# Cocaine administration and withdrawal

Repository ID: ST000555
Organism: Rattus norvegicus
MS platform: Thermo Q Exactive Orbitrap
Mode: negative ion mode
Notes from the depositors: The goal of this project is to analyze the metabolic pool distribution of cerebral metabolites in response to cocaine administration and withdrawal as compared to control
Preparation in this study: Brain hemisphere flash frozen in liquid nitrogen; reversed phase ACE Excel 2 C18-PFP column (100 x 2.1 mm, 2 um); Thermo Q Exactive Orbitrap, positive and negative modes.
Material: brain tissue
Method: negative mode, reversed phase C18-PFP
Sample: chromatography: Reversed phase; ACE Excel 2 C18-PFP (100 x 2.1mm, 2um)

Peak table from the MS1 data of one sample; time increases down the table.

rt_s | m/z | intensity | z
294 | 236.1 | 2.8e4 | 1
294 | 398.3 | 1.9e4 | -
294 | 195.1 | 1.0e4 | -
294 | 379.2 | 9.5e3 | -
294 | 298.3 | 9.1e3 | -
294 | 286.7 | 8.9e3 | -
294 | 462.4 | 7.1e3 | -
294 | 670.3 | 6.9e3 | -
294 | 434.4 | 6.9e3 | -
294 | 282.2 | 5.9e3 | -
294 | 480.5 | 5.6e3 | -
295 | 335.1 | 2.3e4 | 1
295 | 303.1 | 8.5e3 | -
295 | 738.1 | 8.4e3 | -
295 | 257.2 | 7.4e3 | -
295 | 648.3 | 6.5e3 | -
295 | 620.9 | 5.7e3 | 1
295 | 260.1 | 1.1e4 | -
295 | 483.2 | 9.6e3 | -
295 | 187.2 | 9.3e3 | -
295 | 281.2 | 9.2e3 | -
295 | 311.2 | 3.0e4 | 1
295 | 183.1 | 1.2e4 | -
295 | 390.1 | 7.9e3 | -
296 | 958.7 | 8.5e3 | -
296 | 297.2 | 6.6e3 | -
296 | 403.3 | 6.5e3 | -
296 | 201.1 | 5.7e3 | -
296 | 565.2 | 6.2e3 | -
296 | 299.3 | 6.1e3 | -
296 | 342.2 | 5.9e3 | -
297 | 250.2 | 1.7e4 | -
297 | 315.3 | 1.3e4 | -
297 | 253.2 | 2.1e4 | -
297 | 265.3 | 1.1e4 | -
298 | 319.3 | 2.5e4 | 1
298 | 399.2 | 1.7e4 | -
298 | 339.3 | 1.6e4 | -
298 | 207.0 | 1.2e4 | -
298 | 429.2 | 7.7e3 | -
298 | 457.3 | 7.1e3 | -
298 | 765.5 | 6.6e3 | -
298 | 406.6 | 5.6e3 | -
299 | 449.3 | 2.2e4 | -
299 | 309.2 | 1.5e4 | 1
299 | 474.9 | 1.4e4 | -
299 | 400.3 | 1.2e4 | -
299 | 380.1 | 1.1e4 | -
299 | 382.2 | 1.0e4 | -
299 | 933.2 | 7.5e3 | -
299 | 389.2 | 6.6e3 | -
299 | 203.1 | 6.3e3 | -
299 | 990.5 | 6.2e3 | -
299 | 248.9 | 6.2e3 | -
299 | 440.9 | 5.9e3 | -
299 | 413.0 | 2.8e4 | -
299 | 248.2 | 1.9e4 | -
299 | 374.3 | 7.4e3 | -
299 | 371.3 | 6.9e3 | -
299 | 584.5 | 6.0e3 | -
299 | 365.3 | 5.9e3 | -
300 | 195.1 | 3.0e4 | 1
300 | 519.2 | 2.5e4 | 1
300 | 536.3 | 2.5e4 | 1
300 | 325.3 | 1.3e4 | -
300 | 602.3 | 1.3e4 | 1
300 | 475.4 | 1.3e4 | -
300 | 625.1 | 7.1e3 | -
300 | 583.4 | 6.8e3 | -
300 | 663.5 | 5.8e3 | -
300 | 464.4 | 3.6e4 | 1
300 | 343.4 | 2.1e4 | -
300 | 486.4 | 1.1e4 | -
300 | 370.4 | 7.3e3 | -
300 | 453.3 | 9.5e3 | -
300 | 598.2 | 8.7e3 | 1
300 | 344.3 | 8.1e3 | -
300 | 991.2 | 7.7e3 | -
300 | 287.1 | 7.0e3 | -
300 | 446.4 | 6.7e3 | -
300 | 965.6 | 6.7e3 | -
301 | 943.3 | 2.7e4 | 1
301 | 539.0 | 2.2e4 | 1
301 | 429.4 | 1.7e4 | 1
301 | 556.9 | 1.6e4 | 1
301 | 513.1 | 1.4e4 | -
301 | 905.2 | 1.1e4 | 1
301 | 383.4 | 1.0e4 | -
301 | 922.1 | 7.6e3 | -
301 | 902.6 | 7.1e3 | -
301 | 467.4 | 7.1e3 | -
301 | 355.3 | 7.0e3 | -
301 | 927.1 | 7.0e3 | -
301 | 904.2 | 6.7e3 | -
301 | 860.6 | 6.5e3 | 1
301 | 600.9 | 6.4e3 | -
301 | 861.8 | 5.7e3 | -
301 | 806.4 | 5.7e3 | -
301 | 257.3 | 3.3e4 | 1
301 | 292.1 | 3.1e4 | -
301 | 313.3 | 2.4e4 | -
301 | 239.2 | 1.5e4 | -
301 | 552.8 | 1.3e4 | -
301 | 966.1 | 1.0e4 | -
301 | 607.3 | 1.0e4 | -
301 | 454.3 | 9.1e3 | -
301 | 505.2 | 8.5e3 | -
301 | 702.7 | 7.9e3 | -
301 | 575.0 | 7.7e3 | -
301 | 443.3 | 6.9e3 | -
301 | 699.3 | 6.8e3 | -
301 | 532.3 | 6.5e3 | -
302 | 447.2 | 2.2e4 | 1
302 | 215.2 | 2.1e4 | -
302 | 211.2 | 2.1e4 | 1
302 | 217.2 | 1.0e4 | -
302 | 538.4 | 8.4e3 | -
302 | 533.3 | 6.9e3 | -
302 | 781.1 | 6.5e3 | -
302 | 995.2 | 6.4e3 | -
302 | 227.1 | 3.1e4 | 1
302 | 298.9 | 3.1e4 | 1
302 | 195.0 | 2.7e4 | -
302 | 235.1 | 2.2e4 | 1
302 | 449.2 | 2.1e4 | 1
302 | 341.3 | 1.1e4 | -
302 | 151.1 | 8.7e3 | -
302 | 440.5 | 8.0e3 | -
302 | 819.6 | 7.9e3 | -
303 | 272.8 | 1.0e4 | -
303 | 955.1 | 6.9e3 | -
303 | 511.3 | 6.3e3 | -
303 | 302.3 | 6.0e3 | -
303 | 607.6 | 2.5e4 | 1
303 | 145.0 | 1.4e4 | -
303 | 417.2 | 1.3e4 | 1
303 | 995.5 | 8.1e3 | -
303 | 386.4 | 6.6e3 | -
303 | 289.1 | 6.5e3 | -
303 | 863.5 | 5.8e3 | -
303 | 509.3 | 5.7e3 | -
304 | 230.2 | 1.5e4 | 1
304 | 957.4 | 9.0e3 | -
304 | 605.5 | 7.3e3 | -
304 | 935.4 | 6.9e3 | -
304 | 560.6 | 6.2e3 | -
304 | 735.3 | 6.0e3 | -
304 | 974.8 | 5.9e3 | -
304 | 206.3 | 1.7e4 | -
304 | 334.7 | 1.6e4 | -
304 | 353.0 | 1.5e4 | 1
304 | 909.6 | 1.2e4 | -
304 | 950.9 | 9.1e3 | -
304 | 358.1 | 8.8e3 | -
304 | 929.3 | 6.1e3 | -
304 | 920.1 | 6.0e3 | -
304 | 744.4 | 5.8e3 | 1
304 | 680.5 | 5.8e3 | -
304 | 291.2 | 1.6e4 | -
304 | 382.8 | 1.3e4 | -
304 | 466.4 | 1.1e4 | -
304 | 999.1 | 9.3e3 | -
304 | 821.7 | 9.2e3 | 1
304 | 392.3 | 9.0e3 | -
304 | 444.0 | 7.2e3 | -
304 | 970.0 | 7.1e3 | -
304 | 489.6 | 7.0e3 | -
304 | 937.4 | 6.5e3 | -
304 | 219.2 | 6.5e3 | -
304 | 436.4 | 5.9e3 | -
304 | 572.4 | 5.7e3 | -
305 | 194.1 | 3.4e4 | -
305 | 185.0 | 3.1e4 | 1
305 | 360.8 | 1.7e4 | -
305 | 233.2 | 1.0e4 | -
305 | 697.0 | 9.2e3 | -
305 | 205.2 | 8.7e3 | -
305 | 979.6 | 7.0e3 | -
305 | 888.2 | 6.7e3 | -
305 | 370.4 | 6.7e3 | -
305 | 934.4 | 6.4e3 | -
305 | 393.1 | 6.4e3 | -
305 | 569.3 | 6.1e3 | -
305 | 149.1 | 5.9e3 | -
305 | 325.3 | 2.5e4 | -
305 | 462.9 | 1.7e4 | -
305 | 357.4 | 7.9e3 | -
305 | 961.3 | 6.5e3 | 1
305 | 406.4 | 6.4e3 | -
305 | 673.3 | 5.8e3 | -
305 | 949.9 | 5.7e3 | -
306 | 209.2 | 2.1e4 | -
306 | 517.3 | 1.4e4 | -
306 | 479.2 | 1.4e4 | -
306 | 361.2 | 1.3e4 | -
306 | 357.0 | 9.8e3 | -
306 | 264.4 | 7.2e3 | -
306 | 968.4 | 6.5e3 | -
306 | 879.5 | 6.4e3 | -
306 | 900.5 | 1.7e4 | -
